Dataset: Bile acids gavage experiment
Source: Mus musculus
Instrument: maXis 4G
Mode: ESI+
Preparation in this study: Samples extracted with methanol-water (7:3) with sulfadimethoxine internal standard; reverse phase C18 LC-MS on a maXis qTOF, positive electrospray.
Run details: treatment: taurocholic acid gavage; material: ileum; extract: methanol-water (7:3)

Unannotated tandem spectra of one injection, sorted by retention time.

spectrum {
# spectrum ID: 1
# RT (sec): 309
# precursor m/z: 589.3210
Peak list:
116.0731 (12%)
157.1141 (5%)
176.1097 (7%)
220.0972 (100%)
221.0992 (9%)
227.1727 (9%)
229.1557 (8%)
289.1908 (10%)
333.1757 (8%)
361.1728 (11%)
}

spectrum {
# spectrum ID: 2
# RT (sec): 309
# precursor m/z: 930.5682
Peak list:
463.2708 (17%)
464.2749 (37%)
465.2754 (18%)
481.2803 (13%)
482.2823 (17%)
500.2888 (14%)
501.3050 (17%)
504.2716 (27%)
522.2839 (100%)
523.2896 (29%)
}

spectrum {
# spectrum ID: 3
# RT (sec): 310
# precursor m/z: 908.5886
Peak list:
464.2802 (100%)
465.2839 (30%)
466.2818 (7%)
482.2911 (27%)
483.2940 (8%)
484.2932 (2%)
500.3014 (27%)
501.3046 (7%)
502.3025 (2%)
}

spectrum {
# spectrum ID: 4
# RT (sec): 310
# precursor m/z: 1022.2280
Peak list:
355.2637 (12%)
373.2696 (47%)
391.2802 (100%)
392.2866 (31%)
500.2992 (26%)
501.3032 (17%)
502.3144 (12%)
522.2769 (16%)
817.5812 (31%)
818.5811 (20%)
}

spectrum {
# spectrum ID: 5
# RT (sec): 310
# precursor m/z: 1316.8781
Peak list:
464.2668 (3%)
482.2948 (10%)
500.3011 (100%)
501.3050 (27%)
502.3012 (8%)
817.5773 (4%)
908.5873 (19%)
909.5878 (7%)
910.6154 (3%)
911.5872 (4%)
}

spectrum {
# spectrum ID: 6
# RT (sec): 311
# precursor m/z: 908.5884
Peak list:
339.2681 (2%)
464.2809 (100%)
465.2847 (28%)
466.2827 (8%)
482.2911 (25%)
483.2959 (7%)
500.3020 (21%)
501.3055 (6%)
}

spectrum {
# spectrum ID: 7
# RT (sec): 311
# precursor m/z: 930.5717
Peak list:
397.2691 (14%)
462.2704 (12%)
463.2685 (17%)
464.2778 (35%)
465.2776 (20%)
501.3000 (13%)
504.2697 (37%)
522.2845 (100%)
523.2906 (40%)
524.2980 (14%)
}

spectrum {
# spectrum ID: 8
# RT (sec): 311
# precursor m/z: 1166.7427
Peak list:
464.2754 (34%)
465.2857 (16%)
482.2822 (18%)
500.2997 (100%)
501.3156 (25%)
516.2924 (27%)
517.3243 (19%)
522.2778 (10%)
999.5898 (13%)
1001.6077 (11%)
}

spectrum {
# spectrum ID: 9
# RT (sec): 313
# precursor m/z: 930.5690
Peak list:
222.1430 (11%)
463.2658 (12%)
464.2768 (26%)
465.2703 (10%)
481.2758 (8%)
482.2888 (13%)
504.2739 (19%)
522.2845 (100%)
523.2864 (32%)
524.2816 (12%)
}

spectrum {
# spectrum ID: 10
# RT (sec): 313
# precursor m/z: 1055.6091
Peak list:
462.2701 (24%)
464.2839 (100%)
500.2983 (36%)
501.2996 (23%)
502.2971 (30%)
521.3120 (28%)
522.2992 (39%)
538.2800 (82%)
538.3147 (50%)
556.3276 (60%)
}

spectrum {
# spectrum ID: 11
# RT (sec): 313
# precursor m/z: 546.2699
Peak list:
85.0339 (10%)
123.0471 (24%)
149.1350 (13%)
184.0706 (10%)
305.2095 (56%)
306.2157 (13%)
407.2407 (12%)
466.3135 (100%)
467.3169 (40%)
544.2673 (15%)
}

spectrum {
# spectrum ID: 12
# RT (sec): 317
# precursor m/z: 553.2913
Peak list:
85.0342 (22%)
119.0891 (17%)
130.0889 (20%)
144.1045 (46%)
145.1033 (16%)
187.1487 (16%)
201.1619 (18%)
274.1115 (22%)
331.1917 (31%)
553.2939 (100%)
}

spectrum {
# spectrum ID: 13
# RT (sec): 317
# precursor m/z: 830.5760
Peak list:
353.2454 (36%)
354.2509 (11%)
371.2557 (86%)
372.2608 (22%)
389.2683 (55%)
390.2675 (11%)
407.2767 (100%)
408.2852 (23%)
424.3048 (21%)
429.2644 (11%)
}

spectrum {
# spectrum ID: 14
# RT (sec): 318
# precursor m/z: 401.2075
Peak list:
95.0894 (12%)
187.1487 (13%)
220.1701 (10%)
220.2032 (12%)
222.1842 (100%)
223.1854 (19%)
239.1468 (19%)
262.1786 (15%)
280.1748 (52%)
308.1659 (26%)
}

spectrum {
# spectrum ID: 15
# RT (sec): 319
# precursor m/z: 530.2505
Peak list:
126.0256 (22%)
145.0634 (22%)
208.0641 (15%)
222.1839 (15%)
227.1435 (19%)
280.1711 (15%)
308.1667 (21%)
319.2428 (29%)
337.2499 (48%)
462.2641 (100%)
}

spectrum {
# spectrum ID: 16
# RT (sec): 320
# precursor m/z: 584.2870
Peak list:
109.1031 (5%)
121.1018 (5%)
135.1211 (9%)
243.1530 (7%)
243.2114 (100%)
244.2142 (21%)
271.2028 (10%)
289.1838 (7%)
289.2141 (30%)
290.2188 (7%)
}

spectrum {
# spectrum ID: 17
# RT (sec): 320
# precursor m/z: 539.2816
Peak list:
148.0056 (100%)
150.0029 (14%)
184.0758 (48%)
395.2549 (36%)
413.2667 (24%)
484.2519 (25%)
485.2446 (10%)
502.2575 (16%)
520.2754 (11%)
521.2707 (10%)
}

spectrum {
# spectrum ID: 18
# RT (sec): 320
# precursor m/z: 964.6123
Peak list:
462.2604 (14%)
464.2831 (100%)
465.2791 (32%)
480.2792 (17%)
482.3036 (27%)
500.3046 (50%)
502.2872 (17%)
538.2738 (34%)
539.2792 (16%)
554.2329 (18%)
}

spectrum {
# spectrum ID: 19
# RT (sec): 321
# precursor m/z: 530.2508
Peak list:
187.1498 (8%)
199.1469 (16%)
227.1414 (9%)
227.1838 (8%)
229.1534 (9%)
319.2534 (12%)
337.2500 (55%)
381.3102 (10%)
462.2686 (100%)
480.2765 (15%)
}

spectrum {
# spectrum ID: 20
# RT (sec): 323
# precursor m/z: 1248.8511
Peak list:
426.3188 (51%)
427.3221 (44%)
431.2737 (33%)
817.5797 (26%)
818.5836 (62%)
819.5870 (53%)
835.6106 (26%)
836.6137 (27%)
839.5626 (100%)
840.5663 (55%)
}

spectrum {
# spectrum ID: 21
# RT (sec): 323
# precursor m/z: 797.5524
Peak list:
245.1516 (4%)
337.2473 (3%)
353.2433 (3%)
355.2613 (100%)
356.2643 (21%)
357.2692 (3%)
373.2713 (53%)
374.2764 (13%)
375.2776 (3%)
389.2655 (7%)
}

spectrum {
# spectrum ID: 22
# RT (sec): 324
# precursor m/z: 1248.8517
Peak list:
426.3193 (48%)
427.3228 (41%)
431.2757 (31%)
817.5827 (25%)
818.5854 (59%)
819.5879 (48%)
835.6112 (28%)
836.6133 (26%)
839.5632 (100%)
840.5670 (54%)
}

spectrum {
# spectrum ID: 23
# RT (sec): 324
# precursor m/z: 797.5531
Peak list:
337.2468 (5%)
353.2476 (4%)
355.2618 (100%)
356.2656 (30%)
357.2682 (4%)
367.3321 (5%)
373.2716 (57%)
374.2736 (15%)
385.3344 (4%)
389.2674 (7%)
}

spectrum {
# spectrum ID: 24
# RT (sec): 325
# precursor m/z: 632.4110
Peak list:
245.1567 (5%)
337.2665 (6%)
355.2618 (100%)
356.2658 (32%)
373.2734 (41%)
374.2739 (14%)
428.2707 (11%)
431.2767 (12%)
439.3359 (5%)
465.2558 (12%)
}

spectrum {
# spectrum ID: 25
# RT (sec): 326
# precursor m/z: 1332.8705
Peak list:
373.2755 (10%)
480.2825 (12%)
498.2888 (40%)
499.2889 (11%)
500.3014 (23%)
516.2974 (100%)
517.3017 (30%)
908.5891 (17%)
924.5905 (44%)
925.5941 (25%)
}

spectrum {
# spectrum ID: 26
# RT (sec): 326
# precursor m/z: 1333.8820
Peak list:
480.2822 (15%)
498.2862 (42%)
500.2975 (27%)
516.2986 (100%)
517.3050 (39%)
522.2806 (11%)
817.5900 (13%)
908.5878 (18%)
924.5836 (53%)
925.5953 (37%)
}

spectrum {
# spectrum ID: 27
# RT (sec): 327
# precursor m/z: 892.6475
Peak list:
355.2639 (23%)
373.2725 (25%)
413.3045 (38%)
431.3118 (71%)
432.3130 (20%)
449.3282 (12%)
483.2904 (16%)
484.2884 (11%)
484.3619 (100%)
485.3645 (29%)
}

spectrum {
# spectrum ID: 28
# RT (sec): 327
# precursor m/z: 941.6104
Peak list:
373.2737 (20%)
462.2651 (33%)
480.2782 (36%)
498.2878 (49%)
499.2899 (13%)
516.2964 (100%)
517.3039 (20%)
533.3223 (51%)
534.3205 (18%)
538.2748 (17%)
}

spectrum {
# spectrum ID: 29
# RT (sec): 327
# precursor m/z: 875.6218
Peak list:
355.2651 (44%)
356.2632 (12%)
373.2723 (44%)
374.2770 (12%)
395.2991 (6%)
413.3023 (65%)
414.3048 (34%)
431.3146 (100%)
432.3195 (38%)
470.3445 (21%)
}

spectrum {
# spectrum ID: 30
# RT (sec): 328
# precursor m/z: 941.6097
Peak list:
373.2692 (12%)
462.2630 (33%)
480.2723 (45%)
481.2777 (12%)
498.2894 (69%)
499.2918 (17%)
516.2961 (100%)
517.2957 (20%)
533.3222 (28%)
534.3250 (16%)
}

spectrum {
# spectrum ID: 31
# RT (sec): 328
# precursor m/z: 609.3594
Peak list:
109.1060 (26%)
145.1226 (23%)
184.0790 (21%)
269.1882 (16%)
271.2049 (47%)
289.2152 (19%)
415.3127 (17%)
433.3303 (100%)
434.3261 (16%)
462.2677 (23%)
}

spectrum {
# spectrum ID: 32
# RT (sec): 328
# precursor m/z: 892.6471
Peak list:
355.2594 (40%)
373.2743 (36%)
413.3083 (59%)
431.3145 (86%)
432.3235 (28%)
464.2775 (32%)
482.3455 (24%)
483.2790 (18%)
484.3628 (100%)
485.3680 (25%)
}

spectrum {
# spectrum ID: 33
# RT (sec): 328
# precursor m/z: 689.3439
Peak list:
146.0645 (17%)
192.0654 (22%)
227.1411 (13%)
337.2491 (51%)
355.2612 (31%)
373.2760 (20%)
431.2739 (17%)
462.2666 (100%)
463.2669 (30%)
554.2462 (12%)
}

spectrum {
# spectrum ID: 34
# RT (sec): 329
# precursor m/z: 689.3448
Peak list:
192.0653 (16%)
208.0642 (11%)
227.1419 (16%)
279.1540 (15%)
319.2434 (13%)
337.2476 (35%)
338.2555 (17%)
355.2564 (30%)
462.2665 (100%)
463.2717 (29%)
}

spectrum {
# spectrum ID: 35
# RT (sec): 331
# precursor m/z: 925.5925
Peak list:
462.2650 (58%)
463.2712 (19%)
464.2758 (19%)
480.2745 (53%)
482.2932 (10%)
498.2871 (38%)
500.3023 (14%)
516.3044 (12%)
922.0125 (100%)
923.0172 (24%)
}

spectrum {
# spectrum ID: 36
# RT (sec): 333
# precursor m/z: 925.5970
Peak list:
462.2661 (29%)
463.2688 (12%)
464.2829 (10%)
480.2748 (28%)
481.2836 (12%)
482.2931 (9%)
498.2848 (23%)
516.3025 (11%)
922.0115 (100%)
923.0187 (32%)
}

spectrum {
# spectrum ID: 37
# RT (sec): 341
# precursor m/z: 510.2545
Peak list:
138.0551 (10%)
184.0756 (8%)
254.1136 (19%)
281.1232 (9%)
282.1111 (6%)
300.1179 (13%)
367.1914 (14%)
413.2003 (40%)
414.2032 (8%)
510.2550 (100%)
}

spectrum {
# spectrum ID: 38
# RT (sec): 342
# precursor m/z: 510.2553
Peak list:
138.0543 (11%)
187.0402 (17%)
251.1438 (9%)
254.1139 (9%)
267.1636 (12%)
275.1164 (9%)
300.1209 (31%)
367.1902 (9%)
413.2017 (46%)
510.2538 (100%)
}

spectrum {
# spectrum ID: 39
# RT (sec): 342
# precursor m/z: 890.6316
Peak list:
299.1295 (18%)
411.2835 (40%)
429.2941 (69%)
430.2990 (22%)
447.3126 (16%)
475.1673 (17%)
482.3454 (100%)
483.3438 (36%)
484.3449 (14%)
510.2567 (14%)
}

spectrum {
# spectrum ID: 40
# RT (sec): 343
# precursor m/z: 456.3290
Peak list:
85.0340 (55%)
95.0914 (15%)
121.1053 (15%)
133.1034 (24%)
135.1193 (43%)
144.1046 (39%)
147.1204 (14%)
277.2128 (37%)
278.2179 (15%)
456.3289 (100%)
}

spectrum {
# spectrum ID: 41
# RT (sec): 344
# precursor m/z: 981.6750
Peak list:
244.1302 (12%)
464.2869 (9%)
520.3328 (16%)
538.2889 (8%)
538.3549 (27%)
556.2938 (9%)
556.3634 (100%)
557.3632 (38%)
573.2686 (29%)
574.2743 (10%)
}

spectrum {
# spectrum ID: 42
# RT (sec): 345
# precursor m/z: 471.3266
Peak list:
107.0883 (8%)
115.0381 (17%)
123.0484 (7%)
169.0964 (7%)
181.0945 (9%)
225.0873 (7%)
355.2538 (12%)
379.2774 (8%)
431.2782 (12%)
471.3268 (100%)
}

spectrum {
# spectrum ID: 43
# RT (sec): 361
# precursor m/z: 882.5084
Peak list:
104.1112 (15%)
184.0733 (19%)
437.1899 (7%)
450.3008 (7%)
451.2900 (3%)
468.2036 (2%)
468.3063 (100%)
469.3109 (26%)
470.3134 (7%)
}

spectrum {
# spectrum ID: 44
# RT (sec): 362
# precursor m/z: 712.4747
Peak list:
250.2515 (4%)
280.2620 (100%)
281.2660 (20%)
298.2731 (11%)
299.2751 (2%)
}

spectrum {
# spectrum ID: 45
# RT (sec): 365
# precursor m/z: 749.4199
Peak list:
119.0899 (7%)
131.0708 (5%)
280.2677 (10%)
369.2764 (9%)
387.2864 (11%)
415.2153 (7%)
437.1938 (100%)
438.1943 (21%)
439.2070 (5%)
572.3024 (6%)
}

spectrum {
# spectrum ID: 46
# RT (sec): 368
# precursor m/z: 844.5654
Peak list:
216.0640 (7%)
280.2664 (8%)
311.2568 (73%)
312.2600 (7%)
313.2570 (7%)
369.2763 (8%)
391.2206 (8%)
434.2626 (23%)
452.2750 (100%)
453.2752 (27%)
}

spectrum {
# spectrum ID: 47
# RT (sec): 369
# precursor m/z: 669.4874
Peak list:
86.1018 (9%)
145.1064 (6%)
159.1376 (6%)
160.0943 (5%)
165.0887 (14%)
203.1078 (8%)
268.2570 (11%)
292.1623 (5%)
494.3275 (6%)
669.4890 (100%)
}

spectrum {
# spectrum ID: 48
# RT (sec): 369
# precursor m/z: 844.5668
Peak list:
104.1103 (6%)
223.1461 (5%)
311.2555 (56%)
312.2600 (11%)
391.2146 (7%)
392.2277 (6%)
434.2641 (29%)
452.2745 (100%)
453.2757 (18%)
516.3038 (13%)
}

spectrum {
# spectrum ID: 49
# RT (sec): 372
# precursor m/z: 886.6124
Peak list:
104.1115 (6%)
184.0744 (12%)
476.3082 (2%)
494.3210 (100%)
495.3245 (23%)
496.3279 (5%)
}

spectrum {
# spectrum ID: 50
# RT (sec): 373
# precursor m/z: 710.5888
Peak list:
129.1038 (3%)
138.0574 (2%)
264.2695 (3%)
269.2609 (2%)
282.2708 (7%)
300.2883 (13%)
301.2923 (4%)
318.2986 (100%)
319.3046 (15%)
494.3129 (3%)
}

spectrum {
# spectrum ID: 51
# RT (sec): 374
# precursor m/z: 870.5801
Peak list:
306.2795 (3%)
337.2722 (100%)
338.2764 (27%)
339.2789 (3%)
478.2903 (33%)
479.2923 (7%)
}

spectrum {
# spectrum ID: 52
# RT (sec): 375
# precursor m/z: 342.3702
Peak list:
111.1041 (3%)
119.0929 (3%)
184.2092 (15%)
185.2107 (3%)
186.2235 (45%)
187.2268 (6%)
200.1996 (4%)
202.2173 (15%)
203.2190 (4%)
342.3702 (100%)
}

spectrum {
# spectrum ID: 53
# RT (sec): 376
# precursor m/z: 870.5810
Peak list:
146.9865 (6%)
184.0738 (14%)
306.2765 (11%)
337.2726 (100%)
338.2766 (24%)
361.2719 (9%)
478.2963 (15%)
482.3217 (19%)
542.3196 (17%)
543.3432 (7%)
}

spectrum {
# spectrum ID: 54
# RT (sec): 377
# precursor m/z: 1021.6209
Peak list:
184.0742 (73%)
361.2709 (3%)
482.3222 (4%)
504.3026 (4%)
520.3377 (100%)
521.3393 (27%)
522.3428 (6%)
542.3188 (21%)
543.3277 (5%)
544.3372 (7%)
}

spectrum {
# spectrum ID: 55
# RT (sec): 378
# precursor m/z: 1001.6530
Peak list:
184.0739 (83%)
361.2735 (24%)
385.2713 (15%)
482.3204 (58%)
483.3245 (16%)
520.3376 (100%)
521.3417 (36%)
526.2913 (9%)
542.3179 (12%)
1001.6594 (19%)
}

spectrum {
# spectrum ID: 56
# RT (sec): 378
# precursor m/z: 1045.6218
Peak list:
184.0746 (79%)
185.0774 (7%)
520.3376 (100%)
521.3433 (33%)
522.3456 (7%)
542.3188 (14%)
543.3224 (4%)
544.3367 (22%)
545.3384 (8%)
566.3238 (4%)
}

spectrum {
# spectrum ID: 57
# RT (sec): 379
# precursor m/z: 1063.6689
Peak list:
184.0739 (100%)
520.3376 (60%)
521.3445 (21%)
542.3179 (11%)
544.3372 (61%)
545.3423 (22%)
566.3209 (9%)
568.3376 (10%)
590.3201 (12%)
1063.6688 (25%)
}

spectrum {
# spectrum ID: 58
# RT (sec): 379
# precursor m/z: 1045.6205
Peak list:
184.0742 (100%)
478.2867 (9%)
520.3364 (24%)
521.3386 (9%)
544.3348 (31%)
545.3357 (9%)
566.3191 (23%)
567.3193 (9%)
568.3353 (76%)
569.3405 (25%)
}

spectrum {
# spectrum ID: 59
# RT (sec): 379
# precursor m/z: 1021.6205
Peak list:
184.0742 (90%)
185.0768 (5%)
478.2885 (3%)
520.3358 (14%)
542.3197 (13%)
543.3221 (5%)
544.3375 (100%)
545.3418 (26%)
546.3407 (5%)
566.3187 (4%)
}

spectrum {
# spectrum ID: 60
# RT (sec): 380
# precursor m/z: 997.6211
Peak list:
184.0745 (60%)
185.0770 (4%)
337.2708 (4%)
478.2908 (10%)
479.2966 (4%)
500.2701 (6%)
520.3364 (100%)
521.3395 (24%)
522.2534 (4%)
522.3410 (5%)
}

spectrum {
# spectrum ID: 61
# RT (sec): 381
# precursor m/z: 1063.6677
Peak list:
184.0718 (99%)
478.2908 (74%)
520.3355 (78%)
521.3389 (34%)
542.3196 (38%)
544.3414 (100%)
566.3219 (27%)
568.3386 (35%)
590.3141 (37%)
1063.6711 (27%)
}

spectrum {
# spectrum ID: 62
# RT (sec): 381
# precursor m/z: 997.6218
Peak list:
104.1114 (6%)
184.0742 (19%)
478.2947 (3%)
502.3235 (2%)
520.3370 (100%)
521.3403 (27%)
522.3427 (5%)
}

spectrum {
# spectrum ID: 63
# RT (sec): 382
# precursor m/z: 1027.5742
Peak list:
184.0749 (38%)
502.2901 (47%)
503.2969 (16%)
520.3371 (100%)
521.3416 (66%)
522.3440 (34%)
526.2902 (83%)
527.2928 (18%)
542.3188 (43%)
548.2712 (19%)
}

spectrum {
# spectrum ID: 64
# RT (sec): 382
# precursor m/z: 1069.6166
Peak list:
104.1125 (17%)
184.0754 (32%)
520.3367 (58%)
521.3413 (21%)
542.3187 (100%)
543.3234 (33%)
544.3383 (36%)
545.3370 (25%)
568.3380 (22%)
569.3421 (10%)
}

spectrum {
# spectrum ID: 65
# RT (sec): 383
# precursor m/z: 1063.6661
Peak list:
104.1111 (16%)
184.0741 (12%)
520.3376 (100%)
521.3416 (26%)
542.3192 (70%)
543.3206 (20%)
544.3366 (82%)
545.3405 (25%)
1061.6538 (21%)
1063.6709 (58%)
}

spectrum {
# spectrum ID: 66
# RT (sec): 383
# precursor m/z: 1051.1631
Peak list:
520.3375 (100%)
521.3396 (81%)
522.3468 (19%)
526.2947 (16%)
542.3190 (39%)
544.3393 (15%)
545.3386 (17%)
568.3378 (14%)
569.3397 (22%)
1039.6737 (10%)
}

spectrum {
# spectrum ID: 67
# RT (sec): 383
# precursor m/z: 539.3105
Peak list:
86.1010 (2%)
104.1111 (33%)
146.9839 (8%)
184.0739 (4%)
337.2714 (3%)
483.2469 (100%)
484.2497 (7%)
}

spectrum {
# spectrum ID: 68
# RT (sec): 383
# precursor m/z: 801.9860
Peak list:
104.1102 (27%)
184.0739 (12%)
483.2592 (10%)
484.2535 (5%)
520.3345 (63%)
521.3420 (19%)
542.3196 (100%)
543.3229 (48%)
544.3409 (19%)
566.3175 (21%)
}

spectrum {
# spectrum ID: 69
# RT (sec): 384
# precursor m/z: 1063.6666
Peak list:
104.1113 (18%)
184.0751 (12%)
520.3380 (100%)
521.3415 (27%)
542.3196 (42%)
543.3215 (15%)
544.3373 (78%)
545.3412 (21%)
1061.6565 (7%)
1063.6696 (36%)
}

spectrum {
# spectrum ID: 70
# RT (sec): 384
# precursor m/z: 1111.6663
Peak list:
104.1118 (34%)
520.3376 (38%)
542.3190 (68%)
543.3232 (24%)
544.3360 (100%)
545.3417 (29%)
568.3367 (78%)
569.3401 (32%)
590.3226 (43%)
1111.6714 (29%)
}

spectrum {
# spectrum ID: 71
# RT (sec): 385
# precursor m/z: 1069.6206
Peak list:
104.1088 (35%)
184.0733 (41%)
520.3349 (74%)
521.3434 (53%)
542.3184 (58%)
544.3392 (100%)
545.3427 (35%)
568.3375 (76%)
569.3440 (33%)
590.3131 (29%)
}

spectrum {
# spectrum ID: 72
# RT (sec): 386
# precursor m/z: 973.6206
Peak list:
104.1115 (5%)
184.0748 (13%)
313.2728 (5%)
454.2880 (3%)
502.3333 (3%)
520.3363 (100%)
521.3405 (27%)
522.3419 (6%)
542.3254 (6%)
}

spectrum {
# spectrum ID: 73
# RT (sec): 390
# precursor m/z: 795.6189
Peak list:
184.0742 (100%)
185.0768 (6%)
496.3387 (37%)
497.3416 (11%)
518.3224 (4%)
}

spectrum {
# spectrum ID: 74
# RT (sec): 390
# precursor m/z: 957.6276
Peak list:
184.0746 (94%)
185.0787 (8%)
313.2707 (4%)
363.2891 (5%)
454.2846 (5%)
496.3376 (100%)
497.3414 (33%)
498.3392 (5%)
518.3168 (10%)
519.3137 (5%)
}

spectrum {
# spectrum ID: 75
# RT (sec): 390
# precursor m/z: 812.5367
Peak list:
86.1006 (3%)
146.9864 (12%)
184.0752 (38%)
282.2743 (4%)
313.2728 (17%)
459.2448 (36%)
460.2495 (13%)
518.3214 (100%)
519.3236 (16%)
520.3168 (7%)
}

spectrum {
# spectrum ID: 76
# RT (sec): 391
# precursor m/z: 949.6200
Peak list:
184.0742 (75%)
185.0765 (4%)
454.2906 (3%)
478.3307 (3%)
496.3372 (100%)
497.3402 (26%)
498.2537 (3%)
498.3426 (4%)
518.3191 (2%)
}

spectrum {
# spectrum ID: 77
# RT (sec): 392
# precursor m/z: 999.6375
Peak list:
184.0745 (78%)
185.0788 (8%)
313.2778 (7%)
454.2893 (15%)
496.3331 (7%)
542.3151 (8%)
544.3374 (18%)
545.3422 (7%)
546.3541 (100%)
547.3588 (28%)
}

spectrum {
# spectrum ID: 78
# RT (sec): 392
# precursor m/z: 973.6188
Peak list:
104.1130 (6%)
184.0749 (21%)
454.2899 (15%)
455.2927 (6%)
476.2701 (6%)
496.3327 (6%)
518.3190 (37%)
519.3216 (8%)
520.3380 (100%)
521.3408 (34%)
}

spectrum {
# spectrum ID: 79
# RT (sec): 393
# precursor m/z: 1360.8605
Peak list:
436.2804 (4%)
454.2894 (100%)
455.2940 (24%)
456.2981 (3%)
907.5758 (18%)
908.5779 (9%)
909.5820 (3%)
}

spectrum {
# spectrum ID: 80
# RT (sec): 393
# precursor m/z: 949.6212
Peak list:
104.1116 (2%)
184.0739 (13%)
496.3372 (100%)
497.3401 (26%)
498.3420 (4%)
}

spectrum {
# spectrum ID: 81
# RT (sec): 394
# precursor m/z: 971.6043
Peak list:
104.1109 (18%)
184.0742 (7%)
454.2896 (3%)
459.2437 (7%)
496.3374 (53%)
497.3398 (13%)
498.3392 (3%)
518.3189 (100%)
519.3209 (25%)
520.3338 (11%)
}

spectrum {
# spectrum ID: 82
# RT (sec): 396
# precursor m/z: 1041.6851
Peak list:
104.1110 (10%)
184.0741 (11%)
478.3288 (3%)
496.3360 (100%)
497.3397 (26%)
498.3434 (5%)
546.3522 (83%)
547.3559 (27%)
548.3599 (5%)
1041.6866 (40%)
}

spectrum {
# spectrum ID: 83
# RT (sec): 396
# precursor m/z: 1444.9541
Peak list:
496.3404 (16%)
497.3439 (7%)
991.6663 (100%)
992.6697 (51%)
993.6716 (16%)
994.6744 (3%)
}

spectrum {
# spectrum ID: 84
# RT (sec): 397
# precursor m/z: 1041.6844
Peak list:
104.1099 (8%)
184.0739 (13%)
496.3357 (100%)
497.3390 (29%)
498.3425 (4%)
518.3166 (8%)
544.3352 (4%)
546.3504 (80%)
547.3555 (25%)
1041.6829 (44%)
}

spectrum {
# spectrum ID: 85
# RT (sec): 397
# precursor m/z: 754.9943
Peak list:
104.1101 (19%)
184.0753 (9%)
459.2423 (11%)
478.3272 (4%)
496.3346 (100%)
497.3394 (26%)
498.3424 (4%)
518.3176 (83%)
519.3201 (27%)
520.3214 (5%)
}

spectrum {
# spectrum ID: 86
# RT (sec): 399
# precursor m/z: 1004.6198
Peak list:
104.1108 (8%)
184.0741 (18%)
478.3273 (2%)
496.3368 (100%)
497.3408 (28%)
498.3444 (4%)
518.3187 (13%)
519.3165 (3%)
522.3530 (12%)
523.3538 (3%)
}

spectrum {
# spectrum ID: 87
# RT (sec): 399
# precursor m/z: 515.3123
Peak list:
104.1109 (33%)
146.9835 (6%)
313.2711 (5%)
459.2454 (100%)
460.2462 (5%)
}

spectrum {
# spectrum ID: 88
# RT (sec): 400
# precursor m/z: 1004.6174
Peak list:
104.1115 (7%)
184.0740 (40%)
185.0767 (3%)
496.3361 (100%)
497.3409 (28%)
498.3434 (5%)
518.3193 (9%)
519.3205 (3%)
522.3514 (38%)
523.3569 (14%)
}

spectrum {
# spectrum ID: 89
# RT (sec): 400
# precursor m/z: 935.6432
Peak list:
104.1092 (12%)
184.0751 (12%)
313.2748 (8%)
339.2887 (12%)
454.2901 (24%)
480.3062 (25%)
481.3081 (10%)
496.3370 (100%)
497.3394 (26%)
498.3466 (7%)
}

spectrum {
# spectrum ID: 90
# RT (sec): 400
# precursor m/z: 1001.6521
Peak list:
104.1112 (11%)
184.0743 (87%)
459.2479 (6%)
496.3361 (100%)
497.3394 (27%)
518.3177 (63%)
519.3211 (24%)
520.3350 (11%)
522.3530 (100%)
523.3561 (23%)
}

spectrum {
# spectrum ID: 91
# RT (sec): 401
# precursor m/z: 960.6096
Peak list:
216.0631 (2%)
339.2870 (34%)
340.2906 (8%)
419.2512 (4%)
462.2953 (19%)
463.2977 (5%)
480.3059 (100%)
481.3091 (30%)
482.3132 (5%)
}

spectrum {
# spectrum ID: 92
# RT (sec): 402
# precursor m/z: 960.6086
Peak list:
339.2873 (26%)
340.2902 (6%)
419.2549 (3%)
462.2952 (18%)
463.2998 (4%)
480.3057 (100%)
481.3093 (28%)
482.3125 (5%)
522.3536 (10%)
523.3547 (3%)
}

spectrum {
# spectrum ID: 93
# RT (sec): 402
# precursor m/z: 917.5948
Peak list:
339.2871 (46%)
340.2881 (9%)
419.2520 (5%)
420.2816 (5%)
438.2951 (49%)
439.2982 (11%)
462.2954 (20%)
463.2959 (6%)
480.3050 (100%)
481.3075 (24%)
}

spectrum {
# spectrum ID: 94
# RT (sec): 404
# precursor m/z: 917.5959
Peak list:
216.0614 (5%)
339.2865 (47%)
340.2894 (9%)
420.2837 (6%)
438.2959 (49%)
439.3018 (11%)
462.2947 (19%)
480.3041 (100%)
481.3105 (19%)
482.3558 (8%)
}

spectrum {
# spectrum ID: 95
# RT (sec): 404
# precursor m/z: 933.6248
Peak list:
104.1104 (9%)
184.0743 (12%)
454.2923 (6%)
478.3241 (4%)
480.3091 (7%)
496.3362 (100%)
497.3377 (22%)
498.3394 (5%)
522.3530 (29%)
523.3575 (10%)
}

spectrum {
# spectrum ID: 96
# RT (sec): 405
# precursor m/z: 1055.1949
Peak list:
480.3054 (48%)
481.3122 (8%)
496.3358 (9%)
522.3544 (100%)
523.3549 (37%)
544.3357 (83%)
545.3428 (33%)
572.3690 (12%)
1043.7045 (21%)
1044.7083 (11%)
}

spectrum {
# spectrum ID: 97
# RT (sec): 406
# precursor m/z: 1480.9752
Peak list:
480.3047 (5%)
496.3355 (5%)
522.3551 (100%)
523.3548 (25%)
1001.6591 (15%)
1002.6490 (6%)
1003.6998 (3%)
1043.7133 (19%)
1044.7053 (14%)
1045.7080 (3%)
}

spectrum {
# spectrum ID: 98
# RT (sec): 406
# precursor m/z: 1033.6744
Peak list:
184.0744 (3%)
438.2913 (3%)
480.3096 (4%)
522.3546 (100%)
523.3544 (33%)
524.3629 (6%)
544.3368 (31%)
545.3322 (8%)
546.3403 (4%)
1031.6982 (7%)
}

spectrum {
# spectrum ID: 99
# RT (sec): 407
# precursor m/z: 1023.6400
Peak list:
104.1103 (12%)
184.0734 (10%)
485.2545 (8%)
496.3364 (19%)
497.3455 (11%)
522.3521 (43%)
523.3608 (11%)
544.3351 (100%)
545.3359 (29%)
546.3456 (9%)
}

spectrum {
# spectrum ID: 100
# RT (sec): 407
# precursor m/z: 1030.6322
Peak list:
104.1105 (8%)
184.0744 (17%)
496.3423 (6%)
510.3512 (18%)
511.3519 (8%)
522.3519 (100%)
523.3589 (32%)
524.3578 (7%)
544.3359 (31%)
545.3415 (8%)
}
